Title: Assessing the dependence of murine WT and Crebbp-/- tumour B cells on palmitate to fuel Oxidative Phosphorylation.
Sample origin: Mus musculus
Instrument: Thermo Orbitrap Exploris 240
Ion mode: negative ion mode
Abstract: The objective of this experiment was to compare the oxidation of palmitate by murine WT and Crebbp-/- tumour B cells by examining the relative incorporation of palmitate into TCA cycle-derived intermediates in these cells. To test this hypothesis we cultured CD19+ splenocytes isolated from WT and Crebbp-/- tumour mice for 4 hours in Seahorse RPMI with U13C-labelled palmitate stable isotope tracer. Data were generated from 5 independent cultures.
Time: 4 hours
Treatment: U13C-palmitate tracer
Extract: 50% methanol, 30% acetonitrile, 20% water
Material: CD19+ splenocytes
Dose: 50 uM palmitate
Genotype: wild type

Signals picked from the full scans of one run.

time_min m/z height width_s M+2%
10.85 94.981 1.7e6 34 -
10.85 96.960 9.6e5 20 -
10.86 163.062 1.1e6 10 -
10.86 174.947 7.2e5 9 -
10.99 194.906 4.7e6 4 -
10.99 272.883 8.6e5 4 -
10.99 195.906 7.5e5 4 -
11.02 166.054 2.2e6 33 -
11.05 163.062 1.1e6 22 -
11.09 96.970 2.6e6 4 -
11.09 94.981 1.7e6 14 -
11.17 96.970 2.5e6 13 -
11.18 194.906 4.4e6 5 -
11.18 272.883 7.8e5 4 -
11.23 96.970 2.3e6 11 -
11.28 96.970 2.2e6 6 -
11.33 194.906 1.2e6 6 -
11.38 166.054 2.2e6 12 -
11.39 94.981 1.8e6 13 -
11.41 163.062 1.1e6 8 -
11.41 80.965 1.0e6 6 -
11.46 194.906 3.7e6 4 -
11.49 89.024 7.0e5 16 -
11.50 94.981 1.8e6 14 -
11.60 94.981 1.8e6 6 -
11.60 89.024 6.7e5 5 -
11.62 166.054 2.2e6 14 -
11.63 80.965 9.7e5 5 -
11.68 89.024 6.8e5 10 -
11.71 80.965 9.6e5 5 -
11.75 194.906 1.4e6 12 -
11.79 80.965 9.5e5 5 -
11.86 195.906 7.7e5 3 -
11.88 194.906 6.0e6 4 -
11.88 272.883 8.4e5 4 -
11.91 80.965 1.0e6 23 -
11.94 163.062 1.0e6 6 -
11.99 117.929 7.5e5 4 -
12.00 166.054 2.3e6 24 -
12.05 163.062 1.1e6 17 -
12.05 89.024 7.0e5 61 -
12.10 194.906 2.3e6 10 -
12.10 96.970 1.6e6 13 -
12.13 116.929 1.6e6 4 -
12.25 80.965 9.7e5 5 -
12.26 166.054 2.3e6 10 -
12.33 172.958 6.6e5 21 -
12.36 80.965 1.0e6 22 -
12.39 166.054 2.3e6 19 -
12.44 116.929 1.7e6 3 -
12.46 163.062 1.0e6 16 -
12.47 116.929 3.5e6 6 -
12.52 194.906 5.2e6 4 -
12.52 195.906 8.4e5 4 -
12.52 173.104 8.0e5 5 -
12.59 173.104 9.7e5 9 -
12.59 172.958 6.8e5 129 -
12.62 194.906 2.1e6 6 -
12.67 166.054 2.3e6 5 -
12.68 94.981 2.0e6 26 -
12.75 80.965 1.0e6 4 -
12.77 166.054 2.3e6 4 -
12.81 163.062 1.0e6 11 -
12.83 194.906 4.3e6 3 -
12.91 94.981 2.0e6 9 -
13.01 166.054 2.3e6 19 -
13.10 163.062 9.9e5 14 -
13.12 194.906 3.2e6 4 -
13.15 166.054 2.3e6 6 -
13.15 94.981 2.0e6 10 -
13.18 80.965 9.6e5 19 -
13.25 166.054 2.4e6 9 -
13.25 94.981 2.0e6 7 -
13.30 163.062 9.9e5 7 -
13.40 80.965 9.2e5 10 -
13.41 163.062 9.9e5 4 -
13.43 94.981 1.9e6 10 -
13.46 194.906 4.4e6 5 -
13.46 80.965 9.2e5 5 -
13.46 195.906 6.8e5 6 -
13.48 163.062 9.6e5 4 -
13.52 80.965 9.6e5 10 -
13.56 116.929 9.7e5 5 -
13.59 94.981 1.9e6 35 -
13.68 163.062 9.7e5 14 -
13.72 80.965 9.1e5 9 -
13.73 194.906 3.8e6 4 -
13.94 194.906 2.8e6 4 -
13.94 116.929 2.5e6 4 -
13.94 166.054 2.3e6 10 -
13.98 89.024 6.9e5 86 -
13.99 163.062 9.7e5 16 -
14.01 94.981 1.8e6 7 -
14.01 80.965 9.1e5 14 -
14.09 80.965 9.1e5 13 -
14.19 166.054 2.2e6 12 -
14.21 94.981 1.9e6 9 -
14.25 163.062 9.5e5 13 -
14.29 94.981 1.8e6 9 -
14.32 116.929 2.5e6 5 -
